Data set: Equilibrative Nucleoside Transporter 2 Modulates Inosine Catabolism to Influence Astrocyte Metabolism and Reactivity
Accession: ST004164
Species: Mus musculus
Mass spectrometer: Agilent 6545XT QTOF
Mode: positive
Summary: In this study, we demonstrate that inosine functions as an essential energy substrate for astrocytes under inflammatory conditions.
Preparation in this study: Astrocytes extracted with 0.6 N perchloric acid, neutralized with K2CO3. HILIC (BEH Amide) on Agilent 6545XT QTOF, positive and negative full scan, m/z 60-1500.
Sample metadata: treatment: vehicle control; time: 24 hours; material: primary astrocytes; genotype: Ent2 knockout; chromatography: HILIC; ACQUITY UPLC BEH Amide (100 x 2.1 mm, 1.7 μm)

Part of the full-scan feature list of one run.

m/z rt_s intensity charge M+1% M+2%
303.184 156 8.6e2 - - -
100.076 157 6.9e2 - - -
133.031 157 5.5e2 - - -
454.220 157 3.6e2 - - -
58.029 157 4.0e2 - - -
160.096 157 3.9e2 - - -
128.070 158 4.0e2 - - -
233.014 158 3.7e2 - - -
170.988 158 3.5e2 - - -
102.055 158 9.3e2 - - -
130.159 158 8.1e2 - - -
153.091 158 4.5e2 - - -
150.058 158 3.7e2 - - -
129.010 158 2.4e2 - - -
197.176 159 6.0e2 - - -
169.086 159 5.2e2 - - -
83.050 159 3.6e2 - - -
142.122 159 3.2e2 - - -
106.066 159 3.1e2 - - -
126.066 159 6.0e2 - - -
143.117 159 5.7e2 - - -
156.139 159 4.9e2 - - -
107.086 159 3.4e2 - - -
178.086 160 1.3e3 - - -
342.194 160 1.3e3 - - -
104.053 160 4.9e2 - - -
399.346 160 4.6e2 - - -
79.054 160 4.0e2 - - -
167.107 160 7.7e2 - - -
223.976 160 6.7e2 - - -
138.066 161 1.1e3 - - -
140.068 161 5.7e2 - - -
155.070 161 4.8e2 - - -
243.042 161 4.1e2 - - -
218.113 161 4.1e2 - - -
141.091 161 3.4e2 - - -
116.071 161 3.4e2 - - -
251.981 161 2.9e2 - - -
123.055 161 1.2e3 - - -
114.037 161 1.1e3 - - -
116.016 161 7.9e2 - - -
222.112 161 6.5e2 - - -
152.070 161 5.0e2 - - -
109.064 161 4.7e2 - - -
237.195 161 3.5e2 - - -
122.081 162 1.4e3 - - -
201.101 162 6.3e2 - - -
123.116 162 4.4e2 - - -
181.124 162 3.0e2 - - -
316.981 162 6.5e2 - - -
136.062 162 6.5e2 - - -
104.071 163 1.2e3 - - -
441.995 163 4.5e2 - - -
183.102 163 4.1e2 - - -
111.044 163 3.2e2 - - -
277.062 163 3.1e2 - - -
211.133 163 2.8e2 - - -
88.087 163 7.4e2 - - -
95.086 163 7.3e2 - - -
149.024 163 5.4e2 - - -
795.055 164 7.0e2 - - -
127.074 164 4.7e2 - - -
242.132 164 4.6e2 - - -
398.031 165 1.5e3 - - -
110.071 165 9.2e2 - - -
626.078 165 6.5e2 - - -
648.059 165 6.0e2 - - -
109.101 165 5.5e2 - - -
331.062 165 3.9e2 - - -
393.285 165 3.1e2 - - -
81.913 165 2.5e2 - - -
128.018 165 1.3e3 - - -
501.064 165 1.2e3 - - -
127.024 165 8.5e2 - - -
276.101 165 4.6e2 - - -
189.086 165 4.4e2 - - -
182.081 166 1.6e3 - - -
123.044 166 1.3e3 - - -
163.976 166 1.0e3 - - -
103.955 166 7.6e2 - - -
273.016 166 6.9e2 - - -
376.050 166 6.8e2 - - -
670.041 166 5.8e2 - - -
539.020 166 4.4e2 - - -
112.076 166 3.5e2 - - -
147.077 166 3.5e2 - - -
80.050 166 2.5e2 - - -
103.086 166 1.2e3 - - -
91.054 166 8.1e2 - - -
525.043 166 5.6e2 - - -
95.049 166 5.3e2 - - -
214.190 166 4.3e2 - - -
427.376 166 3.6e2 - - -
253.032 166 3.6e2 - - -
420.014 167 1.1e3 - - -
130.086 167 8.5e2 - - -
77.038 167 6.6e2 - - -
119.049 167 5.6e2 - - -
294.999 167 5.4e2 - - -
166.134 167 4.2e2 - - -
105.954 167 3.6e2 - - -
817.037 167 3.3e2 - - -
217.063 167 3.2e2 - - -
160.107 167 3.1e2 - - -
94.023 167 8.8e2 - - -
266.233 167 8.6e2 - - -
222.196 167 7.6e2 - - -
153.138 167 7.2e2 - - -
435.985 167 4.0e2 - - -
147.044 167 3.8e2 - - -
337.142 167 2.9e2 - - -
78.985 167 2.6e2 - - -
263.167 168 1.4e3 - - -
110.096 168 1.1e3 - - -
108.080 168 4.3e2 - - -
196.143 168 3.8e2 - - -
414.000 168 3.6e2 - - -
137.078 168 3.3e2 - - -
200.094 168 1.2e3 - - -
342.236 168 5.0e2 - - -
359.123 168 4.1e2 - - -
150.000 168 2.6e2 - - -
55.054 169 8.1e2 - - -
208.180 169 6.9e2 - - -
225.131 169 5.6e2 - - -
335.106 169 5.5e2 - - -
142.142 169 3.6e2 - - -
157.169 169 3.3e2 - - -
128.126 169 3.0e2 - - -
121.064 169 2.6e2 - - -
85.910 169 5.1e2 - - -
692.021 169 2.9e2 - - -
479.951 169 2.9e2 - - -
261.174 169 2.3e2 - - -
545.027 170 5.0e2 - - -
93.070 170 4.3e2 - - -
180.102 170 2.8e2 - - -
145.050 171 1.3e3 - - -
144.102 171 1.2e3 - - -
463.977 171 3.3e2 - - -
185.960 171 1.4e3 - - -
123.044 176 5.9e2 - - -
182.082 176 1.0e3 - - -
316.981 176 6.3e2 - - -
165.054 177 1.2e3 - - -
93.011 177 1.4e3 - - -
310.965 177 6.2e2 - - -
226.091 177 5.9e2 - - -
262.165 177 5.0e2 - - -
441.995 177 4.0e2 - - -
201.100 177 3.8e2 - - -
144.102 178 1.5e3 - - -
200.095 178 9.5e2 - - -
189.018 178 5.2e2 - - -
55.054 178 6.1e2 - - -
125.025 178 5.0e2 - - -
241.201 178 4.7e2 - - -
91.054 178 3.7e2 - - -
245.970 178 3.5e2 - - -
104.082 179 1.2e3 - - -
213.208 179 4.8e2 - - -
435.983 179 4.1e2 - - -
99.044 179 3.8e2 - - -
95.086 179 3.4e2 - - -
104.071 179 8.4e2 - - -
420.013 179 8.3e2 - - -
100.076 179 5.3e2 - - -
103.086 179 4.8e2 - - -
115.076 179 3.6e2 - - -
162.113 179 2.8e2 - - -
141.065 180 1.3e3 - - -
138.066 180 5.8e2 - - -
262.122 180 5.1e2 - - -
261.174 180 4.4e2 - - -
114.066 180 4.0e2 - - -
670.039 180 3.9e2 - - -
359.123 180 3.9e2 - - -
167.107 180 3.3e2 - - -
136.062 180 2.9e2 - - -
116.107 180 9.9e2 - - -
106.087 180 7.2e2 - - -
85.910 180 5.1e2 - - -
196.144 180 4.9e2 - - -
545.027 180 4.3e2 - - -
125.071 180 4.0e2 - - -
81.070 180 3.2e2 - - -
795.055 181 6.5e2 - - -
361.190 181 4.2e2 - - -
140.126 182 3.3e2 - - -
273.014 182 7.9e2 - - -
648.059 182 7.2e2 - - -
150.000 182 3.0e2 - - -
539.019 182 5.3e2 - - -
898.086 182 3.4e2 - - -
376.050 183 1.5e3 - - -
751.093 183 8.3e2 - - -
876.106 183 6.9e2 - - -
1023.102 183 5.6e2 - - -
400.024 183 3.3e2 - - -
399.026 183 2.7e2 - - -
